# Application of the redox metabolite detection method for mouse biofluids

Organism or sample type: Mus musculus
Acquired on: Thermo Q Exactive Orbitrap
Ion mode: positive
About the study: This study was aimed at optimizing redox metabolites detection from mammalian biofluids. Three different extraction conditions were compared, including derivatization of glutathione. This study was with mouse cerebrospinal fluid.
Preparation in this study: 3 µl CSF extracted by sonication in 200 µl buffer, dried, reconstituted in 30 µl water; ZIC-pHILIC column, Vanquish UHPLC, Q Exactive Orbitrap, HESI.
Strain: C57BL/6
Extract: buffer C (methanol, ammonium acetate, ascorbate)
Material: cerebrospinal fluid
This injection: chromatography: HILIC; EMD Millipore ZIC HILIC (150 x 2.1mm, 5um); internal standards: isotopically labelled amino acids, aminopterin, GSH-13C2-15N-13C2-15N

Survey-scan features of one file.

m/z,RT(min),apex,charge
212.043,10.12,4.3e5,-
441.018,10.12,1.5e5,-
385.022,10.12,1.1e5,-
256.030,10.12,9.1e4,-
276.118,10.16,2.4e6,1
192.050,10.16,1.1e6,1
148.060,10.16,9.4e5,-
459.029,10.16,1.3e5,1
256.102,10.16,1.1e5,-
481.011,10.16,1.1e5,-
215.016,10.16,1.0e5,-
401.000,10.16,9.4e4,-
166.071,10.19,4.1e6,1
210.061,10.19,1.5e6,1
233.026,10.19,1.3e6,1
120.065,10.19,1.4e5,-
235.056,10.23,9.5e4,-
74.096,10.26,3.5e6,-
231.011,10.26,3.5e5,-
293.097,10.26,2.9e5,-
232.129,10.26,1.6e5,-
365.105,10.30,1.5e5,-
231.097,10.30,8.8e4,-
209.003,10.34,1.2e5,-
165.087,10.37,5.5e5,-
278.086,10.37,1.8e5,-
144.987,10.37,1.4e5,-
382.989,10.37,8.8e4,-
249.045,10.41,8.2e5,1
277.139,10.41,4.5e5,1
271.027,10.41,2.3e5,-
74.096,10.45,2.7e6,-
114.091,10.45,4.8e5,-
196.980,10.52,8.9e4,-
150.998,10.56,1.2e5,-
128.953,10.59,1.7e5,-
167.081,10.59,1.6e5,-
139.018,10.59,1.2e5,-
142.948,10.63,8.7e4,-
274.974,10.67,1.4e5,-
114.091,10.78,4.9e5,-
177.039,10.78,1.8e5,-
185.092,10.78,1.6e5,-
233.149,10.78,1.1e5,-
504.979,10.78,1.1e5,-
216.018,10.78,9.4e4,-
348.055,10.78,8.7e4,-
252.993,10.81,1.3e6,1
102.055,10.81,2.5e5,-
476.979,10.85,3.4e5,1
454.997,10.85,3.2e5,1
461.001,10.85,1.3e5,-
383.013,10.85,1.3e5,-
469.000,10.85,1.1e5,-
231.011,10.88,1.9e6,1
226.055,10.88,2.3e5,-
706.984,10.92,1.4e5,-
447.018,10.92,9.6e4,-
246.985,10.96,2.3e5,1
162.998,10.96,1.1e5,-
104.107,10.99,8.5e5,1
210.061,10.99,1.5e5,-
268.967,10.99,1.2e5,-
482.997,11.07,5.5e5,1
490.124,11.07,9.6e4,-
181.008,11.14,9.9e5,-
165.087,11.14,1.3e5,-
177.039,11.18,4.5e6,-
74.096,11.18,2.1e6,-
114.091,11.18,4.9e5,-
291.129,11.18,1.5e5,1
274.975,11.32,1.5e5,-
139.018,11.43,1.1e5,-
74.096,11.54,1.7e6,-
114.091,11.61,5.0e5,-
255.008,11.61,8.6e4,-
174.998,11.65,1.6e5,-
211.019,11.65,9.1e4,-
156.948,11.69,2.0e5,-
247.056,11.72,1.3e5,-
74.096,11.76,2.1e6,-
619.165,11.80,3.2e5,1
139.018,11.80,1.3e5,-
142.938,11.87,3.8e5,-
262.887,11.87,1.7e5,-
164.920,11.91,2.9e5,-
384.077,11.98,1.4e5,1
128.953,12.05,4.7e5,-
142.948,12.16,8.9e4,-
139.018,12.20,1.2e5,-
221.003,12.20,9.1e4,-
128.953,12.23,5.9e5,-
139.018,12.34,1.3e5,-
177.039,12.38,9.4e4,-
139.018,12.49,1.2e5,-
128.953,12.53,6.7e5,-
164.067,12.67,1.2e5,-
128.953,12.71,6.5e5,-
139.018,12.71,1.3e5,-
189.160,12.75,4.4e5,1
123.040,12.82,1.9e5,-
128.953,12.89,7.5e5,-
139.018,12.93,1.3e5,-
191.139,12.96,2.0e5,1
128.953,13.04,8.1e5,-
128.953,13.26,8.1e5,-
139.018,13.26,1.6e5,-
114.091,13.44,4.8e5,-
97.991,13.44,1.5e5,-
157.170,13.48,1.2e5,-
347.071,13.51,1.2e5,-
128.953,13.84,8.4e5,-
114.091,13.88,4.8e5,-
139.018,13.99,1.4e5,-
191.077,14.10,1.7e5,-
147.113,14.12,1.3e6,1
130.086,14.12,7.6e5,1
114.091,14.12,4.7e5,-
155.127,14.15,5.4e5,-
169.095,14.15,1.1e5,-
137.103,14.17,2.4e5,-
128.953,14.22,7.4e5,-
139.018,14.27,1.0e5,-
139.018,14.38,1.2e5,-
74.097,14.40,1.7e6,-
128.953,14.43,8.5e5,-
114.091,14.48,4.8e5,-
74.096,14.63,1.9e6,-
114.091,14.68,4.8e5,-
176.122,14.68,1.8e5,-
128.953,14.73,8.2e5,-
162.929,14.73,1.1e5,-
185.127,14.78,3.5e6,-
175.119,14.78,2.9e6,-
128.953,14.80,9.0e5,-
184.124,14.80,1.6e5,-
139.018,14.88,1.2e5,-
114.091,14.98,5.0e5,-
74.096,15.05,1.9e6,-
136.950,15.05,1.3e5,-
128.953,15.08,8.4e5,-
139.018,15.08,1.4e5,-
74.096,15.26,1.8e6,-
74.096,15.46,1.8e6,-
128.953,15.53,8.4e5,-
114.091,15.53,4.9e5,-
128.953,15.68,7.6e5,-
114.091,15.68,4.8e5,-
128.953,15.81,7.5e5,-
128.953,15.93,7.9e5,1
114.091,15.96,4.9e5,-
139.018,16.01,1.2e5,-
74.096,16.03,1.6e6,-
114.091,16.19,4.8e5,-
143.040,16.24,2.3e5,-
128.953,16.31,7.4e5,1
114.091,16.36,4.9e5,-
162.076,16.39,2.0e5,-
177.039,16.39,9.9e4,-
113.107,16.41,1.4e5,-
114.091,16.54,4.7e5,-
162.076,16.61,2.4e5,-
74.096,16.64,1.7e6,-
114.091,16.64,4.8e5,-
139.123,16.64,3.2e5,-
128.953,16.74,7.3e5,-
139.123,16.76,2.4e5,-
374.903,16.76,1.8e5,-
139.018,16.79,1.2e5,-
128.953,16.86,7.5e5,-
128.953,16.96,7.7e5,-
119.085,16.96,1.9e5,-
139.018,17.04,1.1e5,-
351.937,17.12,1.2e5,-
139.123,17.27,3.6e5,-
162.076,17.27,1.6e5,-
128.953,17.34,6.8e5,-
139.018,17.37,1.1e5,-
74.096,17.42,1.4e6,-
139.123,17.42,3.6e5,-
114.091,17.44,5.2e5,-
139.018,17.69,1.0e5,-
128.953,17.72,6.2e5,-
274.994,17.72,1.1e5,-
174.001,17.74,8.8e4,-
128.953,17.79,7.2e5,-
114.091,17.79,5.1e5,-
197.017,17.82,1.6e5,-
139.018,18.12,9.4e4,-
198.001,18.15,1.9e5,-
74.096,18.22,1.7e6,-
297.960,18.25,1.2e5,-
233.967,18.25,1.1e5,-
273.960,18.27,1.2e5,-
143.040,18.42,3.3e5,-
139.018,18.45,8.8e4,-
274.944,18.50,1.4e5,-
128.953,18.52,9.9e5,-
120.024,18.60,8.9e4,-
139.123,18.65,3.6e5,-
114.091,18.75,5.2e5,-
139.123,18.78,3.9e5,-
165.087,18.78,1.2e5,-
339.263,18.78,9.7e4,-
128.953,18.83,1.4e6,-
296.926,18.95,2.2e5,-
186.944,18.95,1.2e5,-
218.949,18.98,1.6e5,-
144.927,18.98,1.5e5,-
128.953,19.00,3.3e6,-
202.921,19.00,2.3e5,-
362.897,19.00,9.9e4,-
180.964,19.05,2.0e5,-
268.893,19.05,1.2e5,-
308.885,19.08,1.5e5,-
374.857,19.10,1.1e5,-
484.895,19.13,1.0e5,-
414.849,19.13,9.6e4,-
286.928,19.15,1.1e5,-
168.946,19.23,1.5e6,-
114.091,19.23,5.5e5,-
864.783,19.38,9.7e4,-
114.091,19.40,5.7e5,-
128.946,19.40,1.0e5,-
782.774,19.43,2.2e5,-
625.786,19.43,1.4e5,-
499.827,19.45,1.9e5,-
594.801,19.45,1.5e5,-
561.828,19.45,1.5e5,-
906.775,19.45,1.2e5,-
813.774,19.45,1.2e5,-
711.754,19.45,1.2e5,-
771.783,19.45,1.2e5,-
487.841,19.45,9.7e4,-
114.091,19.48,6.3e5,-
128.948,19.48,2.4e5,-
804.757,19.48,2.4e5,-
826.738,19.48,2.1e5,-
822.792,19.48,1.5e5,-
665.819,19.48,1.4e5,-
875.774,19.48,1.1e5,-
612.836,19.48,1.1e5,-
780.801,19.48,1.1e5,-
236.921,19.50,1.3e5,-
749.801,19.50,1.1e5,-
866.757,19.50,1.1e5,-
314.902,19.58,5.3e5,-
128.958,19.58,3.2e5,-
354.894,19.58,2.4e5,-
552.810,19.60,1.2e6,-
614.809,19.60,4.8e5,1
592.828,19.60,4.4e5,1
541.819,19.60,2.6e5,-
760.792,19.60,1.8e5,-
687.800,19.60,1.7e5,-
844.774,19.60,1.7e5,-
634.819,19.60,1.6e5,-
157.083,19.60,1.5e5,-
519.839,19.60,1.3e5,-
656.801,19.60,1.3e5,-
550.837,19.60,1.3e5,-
603.819,19.60,1.2e5,-
802.783,19.60,1.2e5,-
886.765,19.60,1.2e5,-
762.765,19.60,9.5e4,-
848.718,19.60,9.1e4,-
128.953,19.63,4.5e7,-
234.917,19.63,1.0e7,1
274.910,19.63,7.7e6,1
168.946,19.63,4.5e6,-
340.881,19.63,3.8e6,-
380.874,19.63,2.4e6,1
446.845,19.63,2.0e6,1
486.838,19.63,1.2e6,-
402.882,19.63,8.1e5,-
424.863,19.63,8.1e5,-
296.917,19.63,6.6e5,1
252.928,19.63,6.6e5,-
658.773,19.63,6.0e5,-
592.802,19.63,4.6e5,-
358.892,19.63,4.3e5,1
486.864,19.63,3.3e5,-
570.846,19.63,3.1e5,1
464.882,19.63,3.0e5,-
130.958,19.63,2.8e5,-
720.774,19.63,2.8e5,-
420.866,19.63,2.4e5,-
718.801,19.63,2.0e5,-
526.883,19.63,1.7e5,-
632.846,19.63,1.5e5,-
667.792,19.63,1.5e5,-
729.792,19.63,1.4e5,-
548.865,19.63,1.4e5,-
707.810,19.63,1.3e5,-
833.784,19.63,1.3e5,-
928.757,19.63,1.3e5,-
716.828,19.63,1.2e5,-
539.846,19.63,1.0e5,-
837.727,19.63,9.9e4,-
234.077,19.65,1.8e5,-
751.773,19.65,1.2e5,-
212.032,19.65,1.2e5,-
870.701,19.65,1.0e5,-
208.938,19.68,9.7e5,-
698.764,19.68,2.0e5,1
318.899,19.71,1.2e6,1
738.811,19.71,1.8e5,1
128.960,19.71,1.6e5,-
398.884,19.71,1.4e5,-
212.935,19.71,1.1e5,-
727.819,19.71,9.2e4,-
636.792,19.73,5.2e5,-
530.828,19.73,5.2e5,1
129.957,19.73,4.6e5,-
698.791,19.73,3.3e5,-
654.828,19.73,3.1e5,-
764.737,19.73,2.5e5,-
605.791,19.73,2.2e5,-
742.756,19.73,1.8e5,-
341.885,19.73,1.4e5,-
466.841,19.73,1.4e5,-
645.810,19.73,1.3e5,-
435.854,19.73,1.2e5,-
855.765,19.73,9.9e4,-
553.813,19.73,8.8e4,1
508.846,19.76,5.0e5,-
676.809,19.76,3.8e5,1
581.837,19.76,1.6e5,-
583.810,19.76,1.4e5,-
791.792,19.76,1.3e5,-
678.769,19.76,1.3e5,-
623.828,19.76,1.3e5,-
740.784,19.76,1.2e5,-
824.766,19.76,1.2e5,-
696.819,19.76,1.2e5,-
709.783,19.76,1.1e5,-
835.756,19.76,1.0e5,-
932.702,19.76,8.8e4,-
773.755,19.76,8.7e4,-
793.765,19.81,9.9e4,-
136.062,19.91,2.1e5,-
502.812,20.13,9.6e4,-
396.848,20.16,2.1e5,-
462.820,20.16,1.1e5,-
356.855,20.21,1.9e5,-
250.051,20.21,1.9e5,1
290.884,20.23,3.6e5,-
250.891,20.26,4.4e5,-
144.927,20.28,1.7e6,1
184.920,20.28,2.3e5,-
372.829,20.28,8.9e4,-
139.123,20.33,3.2e5,-
306.858,20.33,1.6e5,-
266.865,20.38,2.2e5,-
128.953,20.51,7.2e5,-
160.901,20.53,9.3e5,1
176.875,20.53,2.4e5,-
200.894,20.53,1.4e5,-
282.839,20.53,1.4e5,-
322.831,20.53,8.7e4,-
128.953,20.76,7.9e5,-
